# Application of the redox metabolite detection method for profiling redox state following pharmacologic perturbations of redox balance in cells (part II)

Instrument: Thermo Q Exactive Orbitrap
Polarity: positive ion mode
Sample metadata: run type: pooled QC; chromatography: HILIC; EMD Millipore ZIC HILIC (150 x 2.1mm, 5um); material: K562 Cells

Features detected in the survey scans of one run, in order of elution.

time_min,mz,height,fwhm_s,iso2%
12.97,482.938,5.2e4,24,-
13.01,625.005,1.6e5,15,-
13.01,988.643,1.4e5,13,-
13.01,933.663,1.3e5,9,-
13.01,422.035,1.3e5,15,-
13.01,283.957,8.2e4,22,-
13.01,621.693,7.8e4,22,-
13.01,265.946,4.7e4,13,-
13.01,124.041,4.6e4,11,-
13.01,168.147,4.5e4,70,-
13.01,149.060,4.3e4,39,-
13.01,374.062,3.8e4,9,-
13.01,123.091,3.6e4,11,-
13.01,177.091,3.5e4,9,-
13.04,598.067,3.1e5,17,-
13.04,603.024,2.7e5,15,-
13.04,581.041,7.9e4,13,-
13.04,141.051,5.8e4,116,-
13.04,343.912,4.2e4,11,-
13.04,153.050,3.9e4,31,-
13.04,367.926,3.7e4,9,-
13.08,127.061,4.5e4,11,-
13.08,261.242,4.3e4,17,-
13.08,384.402,3.9e4,17,-
13.08,158.081,3.8e4,9,-
13.08,170.117,3.7e4,28,-
13.08,217.107,3.6e4,9,-
13.11,146.171,5.1e4,9,-
13.11,256.263,3.6e4,11,-
13.15,988.467,7.6e4,9,-
13.15,167.106,4.2e4,55,-
13.15,194.154,3.9e4,37,-
13.15,300.201,3.7e4,22,-
13.15,197.153,3.6e4,11,-
13.19,455.080,1.9e5,13,-
13.19,563.977,1.7e5,26,-
13.19,220.925,6.6e4,74,-
13.19,431.383,5.9e4,50,-
13.19,477.062,5.6e4,13,-
13.19,177.957,5.0e4,63,-
13.19,383.217,4.5e4,46,-
13.19,198.128,4.5e4,52,-
13.19,213.159,4.4e4,31,-
13.19,153.127,4.1e4,26,-
13.19,155.118,3.5e4,9,-
13.19,585.958,3.4e4,15,-
13.19,275.175,3.4e4,9,-
13.19,204.087,3.4e4,11,-
13.22,523.997,3.2e5,26,-
13.22,172.097,4.4e4,100,-
13.22,374.062,3.9e4,22,-
13.22,207.159,3.8e4,48,-
13.26,545.964,1.8e5,26,-
13.26,828.422,9.9e4,13,-
13.26,223.954,7.1e4,35,-
13.26,193.143,5.9e4,98,-
13.26,612.764,4.3e4,15,-
13.26,124.040,4.3e4,15,-
13.26,247.165,4.2e4,31,-
13.26,372.065,4.0e4,37,-
13.26,136.931,3.6e4,22,-
13.26,561.943,3.4e4,18,-
13.30,567.946,6.2e4,24,-
13.30,146.159,5.8e4,53,-
13.30,643.943,4.6e4,15,-
13.33,714.642,2.8e5,42,-
13.33,714.392,5.9e4,11,-
13.33,546.968,5.4e4,20,-
13.33,179.990,5.3e4,66,-
13.33,177.148,4.5e4,46,-
13.33,665.923,3.6e4,18,-
13.33,210.196,3.6e4,9,-
13.33,664.458,3.5e4,18,-
13.33,197.008,3.5e4,18,-
13.33,177.039,3.4e4,18,-
13.37,203.006,1.6e5,70,-
13.37,201.972,8.5e4,63,-
13.37,218.984,8.4e4,63,-
13.37,186.912,8.4e4,61,-
13.37,217.950,7.5e4,39,-
13.37,222.920,6.8e4,33,-
13.37,933.720,6.8e4,11,-
13.37,125.038,6.6e4,57,-
13.37,136.950,4.9e4,28,-
13.37,124.040,4.7e4,24,-
13.37,586.993,4.3e4,18,-
13.37,238.898,4.1e4,15,-
13.37,212.084,4.1e4,9,-
13.37,226.936,4.0e4,26,-
13.37,303.920,3.7e4,20,-
13.37,96.957,3.7e4,20,-
13.37,121.039,3.5e4,18,-
13.37,198.001,3.5e4,13,-
13.41,239.932,5.6e4,31,-
13.41,144.927,4.9e4,31,-
13.41,257.152,4.5e4,39,-
13.41,198.128,4.4e4,42,-
13.41,409.182,3.9e4,11,-
13.41,152.056,3.8e4,24,-
13.41,502.001,3.6e4,9,-
13.41,145.170,3.6e4,61,-
13.41,207.174,3.6e4,37,-
13.41,236.112,3.6e4,42,-
13.41,532.383,3.4e4,44,-
13.41,234.917,3.4e4,20,-
13.44,158.165,4.6e5,398,-
13.44,714.474,2.1e5,11,-
13.44,714.892,1.8e5,18,-
13.44,659.746,1.1e5,22,-
13.44,198.905,6.8e4,26,-
13.44,143.106,5.2e4,199,-
13.44,113.107,3.7e4,50,-
13.44,195.974,3.5e4,18,-
13.48,714.975,1.3e5,33,-
13.48,659.824,1.3e5,20,-
13.48,779.701,1.1e5,20,-
13.48,238.180,5.8e4,76,-
13.48,464.372,5.4e4,57,-
13.48,448.363,5.3e4,63,-
13.48,142.123,4.0e4,53,-
13.48,186.149,3.8e4,26,-
13.48,464.143,3.4e4,18,-
13.52,714.725,2.8e5,20,-
13.52,355.154,1.5e5,109,-
13.52,659.670,9.0e4,9,-
13.52,827.919,6.2e4,26,-
13.52,146.160,6.2e4,9,-
13.52,612.908,4.2e4,9,-
13.52,101.060,3.8e4,28,-
13.52,315.038,3.8e4,20,-
13.55,714.558,2.8e5,31,-
13.55,209.074,1.6e5,24,-
13.55,659.900,8.6e4,18,-
13.55,287.221,5.3e4,66,-
13.55,177.054,3.7e4,87,-
13.59,250.050,1.3e5,22,-
13.59,231.069,1.0e5,24,-
13.59,715.059,9.5e4,28,-
13.59,289.052,9.4e4,24,-
13.59,311.035,8.3e4,20,-
13.59,212.105,7.2e4,24,-
13.59,311.022,4.4e4,22,-
13.59,250.188,4.4e4,33,-
13.59,373.097,4.1e4,13,-
13.59,300.201,3.9e4,15,-
13.59,223.063,3.8e4,22,-
13.59,185.068,3.5e4,9,-
13.63,358.200,3.9e5,13,-
13.63,191.076,3.8e5,22,-
13.63,155.127,2.7e5,15,-
13.63,84.081,1.9e5,18,-
13.63,129.102,1.9e5,18,-
13.63,210.108,1.3e5,20,-
13.63,137.103,1.2e5,15,-
13.63,226.086,1.1e5,20,-
13.63,779.609,9.9e4,31,-
13.63,249.066,8.6e4,24,-
13.63,267.058,7.8e4,24,-
13.63,128.070,6.4e4,76,-
13.63,251.135,6.1e4,20,-
13.63,148.110,6.1e4,15,-
13.63,214.099,6.0e4,50,-
13.63,582.272,5.9e4,20,-
13.63,137.065,5.7e4,15,-
13.63,212.084,5.2e4,28,-
13.63,286.055,5.0e4,9,-
13.63,283.036,4.9e4,11,-
13.63,315.187,4.8e4,9,-
13.63,447.346,4.1e4,63,-
13.63,828.422,3.6e4,9,-
13.66,366.040,1.8e5,15,-
13.66,304.065,1.7e5,13,-
13.66,218.186,1.6e5,28,-
13.66,367.134,1.4e5,13,-
13.66,779.516,1.2e5,11,-
13.66,225.052,8.0e4,24,-
13.66,289.040,7.9e4,22,-
13.66,388.022,6.9e4,15,-
13.66,399.143,6.4e4,24,-
13.66,139.075,4.7e4,26,-
13.66,611.182,4.6e4,33,-
13.66,266.078,4.6e4,13,-
13.66,147.119,4.2e4,9,-
13.66,276.071,3.9e4,9,-
13.66,135.080,3.9e4,18,-
13.66,247.164,3.7e4,35,-
13.66,407.054,3.5e4,9,-
13.70,138.068,5.9e4,24,-
13.70,385.072,5.6e4,11,-
13.70,79.021,4.8e4,59,-
13.70,174.992,4.3e4,20,-
13.70,176.923,4.2e4,22,-
13.70,261.120,3.9e4,15,-
13.70,74.060,3.8e4,44,-
13.77,124.041,5.6e4,20,-
13.77,310.310,3.9e4,28,-
13.81,136.950,4.5e4,24,-
13.84,162.929,8.2e4,63,-
13.84,120.972,6.1e4,20,-
13.84,290.268,4.9e4,105,-
13.84,828.087,3.6e4,13,-
13.84,153.127,3.5e4,11,-
13.84,96.957,3.5e4,15,-
13.88,222.920,6.4e4,22,-
13.88,193.133,3.7e4,33,-
13.88,384.966,3.6e4,13,-
13.88,260.911,3.6e4,9,-
13.88,155.982,3.5e4,15,-
13.92,128.953,4.0e5,66,-
13.92,164.930,2.1e5,68,-
13.92,186.944,1.0e5,24,-
13.92,202.921,8.4e4,24,-
13.92,122.006,6.4e4,63,-
13.92,144.927,4.4e4,22,-
13.92,244.902,4.4e4,13,-
13.92,124.041,4.3e4,13,-
13.92,220.919,4.3e4,24,-
13.92,197.153,3.7e4,13,-
13.95,154.086,5.8e4,223,-
13.95,146.159,5.2e4,20,-
13.95,374.062,4.2e4,15,-
13.95,158.913,4.0e4,15,-
13.95,167.107,3.7e4,24,-
13.95,100.076,3.7e4,46,-
13.95,135.080,3.7e4,9,-
13.99,532.383,4.3e4,20,-
13.99,225.196,3.8e4,42,-
13.99,409.182,3.7e4,28,-
14.03,175.126,4.2e5,9,-
14.03,207.174,5.3e4,24,-
14.03,178.122,4.3e4,20,-
14.03,464.143,4.2e4,11,-
14.03,193.158,3.4e4,37,-
14.06,70.065,2.1e5,11,-
14.06,365.206,5.2e4,52,-
14.06,226.159,4.7e4,42,-
14.06,445.119,3.9e4,9,-
14.10,175.059,1.7e5,15,-
14.10,339.040,8.8e4,37,-
14.10,710.361,8.6e4,9,-
14.10,319.029,7.2e4,13,-
14.10,265.179,5.7e4,26,-
14.10,275.040,5.5e4,11,-
14.10,223.063,4.5e4,26,-
14.14,175.108,4.5e5,17,-
14.14,179.090,2.6e5,26,-
14.14,254.092,2.5e5,28,-
14.14,368.195,1.3e5,20,-
14.14,259.075,1.3e5,35,-
14.14,491.172,1.1e5,22,-
14.14,469.189,1.1e5,20,-
14.14,235.047,1.0e5,28,-
14.14,415.163,1.0e5,17,-
14.14,469.175,8.0e4,15,-
14.14,583.270,7.2e4,15,-
14.14,333.024,7.0e4,35,-
14.14,313.075,6.7e4,24,-
14.14,175.436,6.4e4,13,-
14.14,174.804,6.3e4,13,-
14.14,102.091,5.7e4,41,-
14.14,112.087,5.7e4,28,-
14.14,268.103,5.6e4,208,-
14.14,90.091,5.6e4,9,-
14.14,236.112,4.3e4,17,-
14.14,213.094,4.3e4,68,-
14.14,73.063,4.2e4,11,-
14.17,415.175,2.2e5,22,-
14.17,545.325,2.1e5,15,-
14.17,175.105,2.0e5,15,-
14.17,393.181,2.0e5,22,-
14.17,295.077,1.8e5,28,-
14.17,621.317,1.8e5,17,-
14.17,567.305,1.6e5,13,-
14.17,387.176,1.5e5,17,-
14.17,119.085,1.4e5,15,-
14.17,175.098,1.3e5,11,-
14.17,219.070,1.3e5,28,-
14.17,719.433,1.2e5,9,-
14.17,175.135,1.2e5,7,-
14.17,213.065,1.1e5,28,-
14.17,175.146,1.1e5,17,-
14.17,741.414,9.8e4,9,-
14.17,175.094,9.8e4,9,-
14.17,665.280,9.2e4,15,-
14.17,561.287,8.1e4,13,-
14.17,643.298,8.0e4,13,-
14.17,253.058,7.1e4,33,-
14.17,74.023,6.3e4,9,-
14.17,215.098,6.2e4,20,-
14.17,123.117,5.7e4,472,-
14.17,227.175,4.2e4,9,-
14.21,371.199,3.1e5,17,-
14.21,523.342,2.6e5,15,-
14.21,219.108,2.4e5,17,-
14.21,157.108,2.2e5,20,-
14.21,409.157,1.3e5,17,-
14.21,234.185,1.3e5,520,-
14.21,295.064,1.2e5,28,-
14.21,114.102,1.2e5,15,-
14.21,198.097,8.4e4,22,-
14.21,240.112,8.0e4,28,-
14.21,100.112,7.3e4,11,-
14.21,250.188,4.4e4,26,-
14.24,387.210,3.0e5,22,-
14.24,175.101,1.6e5,11,-
14.24,292.197,1.5e5,17,-
14.24,621.189,1.1e5,9,-
14.24,388.201,1.0e5,22,-
14.24,231.076,8.2e4,28,-
14.24,239.115,7.0e4,15,-
14.24,359.238,6.3e4,13,-
14.24,113.060,5.7e4,9,-
14.24,373.187,5.3e4,11,-
14.24,181.122,5.1e4,11,-
14.24,399.249,4.2e4,26,-
14.28,237.080,2.2e5,35,-
14.28,198.104,1.9e5,26,-
14.28,714.642,1.6e5,9,-
14.28,119.085,1.5e5,234,-
14.28,235.098,1.2e5,26,-
14.28,177.119,9.8e4,26,-
14.28,659.668,9.0e4,9,-
14.28,408.188,8.5e4,22,-
14.28,180.074,8.3e4,24,-
14.28,79.021,6.9e4,90,-
14.28,177.113,5.6e4,9,-
14.28,124.040,4.7e4,35,-
14.28,253.096,4.2e4,13,-
14.32,175.055,2.1e5,17,-
14.32,317.059,2.0e5,35,-
14.32,213.074,1.4e5,26,-
14.32,235.056,1.0e5,11,-
14.32,276.074,7.5e4,35,-
14.32,322.992,7.5e4,59,-
14.32,513.153,6.4e4,20,-
14.32,220.086,5.4e4,13,-
14.32,200.184,4.7e4,245,-
14.32,476.197,3.7e4,9,-
14.32,532.383,3.5e4,9,-
14.35,241.064,1.4e5,30,-
14.35,317.046,1.1e5,35,-
14.35,277.072,8.2e4,35,-
14.35,325.046,7.0e4,33,-
14.35,464.143,5.8e4,26,-
14.35,343.044,5.7e4,13,-
14.35,319.029,5.2e4,9,-
14.35,212.164,5.2e4,24,-
14.35,447.346,4.6e4,20,-
14.35,265.179,4.5e4,68,-
14.35,84.044,4.4e4,120,-
14.35,223.063,4.0e4,17,-
14.35,277.179,3.9e4,22,-
14.35,198.128,3.8e4,118,-
14.39,710.362,8.5e4,11,-
14.39,175.093,5.8e4,11,-
14.39,98.984,5.7e4,44,-
14.39,611.183,5.7e4,15,-
14.39,339.028,5.6e4,35,-
14.39,139.112,5.6e4,98,-
14.39,355.006,5.6e4,11,-
14.43,153.091,5.6e4,17,-
14.43,131.162,5.0e4,120,-
14.43,211.169,4.6e4,85,-
14.43,146.171,4.4e4,17,-
14.43,156.138,4.3e4,9,-
14.43,383.217,4.3e4,77,-
14.43,576.409,4.0e4,9,-
14.43,219.195,4.0e4,18,-
14.43,204.226,3.6e4,20,-
14.46,175.103,5.3e4,9,-
14.46,434.333,4.8e4,15,-
14.46,159.168,4.8e4,26,-
14.46,150.026,4.5e4,17,-
14.46,236.112,4.2e4,11,-
14.46,253.179,4.0e4,9,-
14.46,431.383,3.8e4,55,-
14.46,89.060,3.5e4,15,-
14.46,247.165,3.4e4,33,-
14.50,621.442,7.3e4,18,-
14.50,125.038,6.3e4,261,-
14.50,251.185,5.7e4,287,-
14.50,146.158,5.2e4,9,-
14.50,209.153,5.1e4,35,-
14.50,176.923,4.6e4,103,-
14.50,193.133,4.1e4,39,-
14.50,207.174,4.1e4,44,-
14.54,114.955,4.3e4,26,-
14.54,186.149,4.2e4,13,-
14.57,124.041,4.9e4,61,-
14.57,684.200,4.6e4,107,-
14.57,158.913,3.9e4,24,-
14.57,113.107,3.8e4,136,-
14.57,177.054,3.7e4,15,-
14.57,135.080,3.7e4,15,-
14.61,290.268,5.2e4,142,-
14.61,621.568,4.3e4,9,-
14.61,100.039,3.5e4,28,-
14.64,128.107,4.4e4,96,-
14.68,177.957,4.2e4,37,-
14.68,341.002,3.8e4,31,-
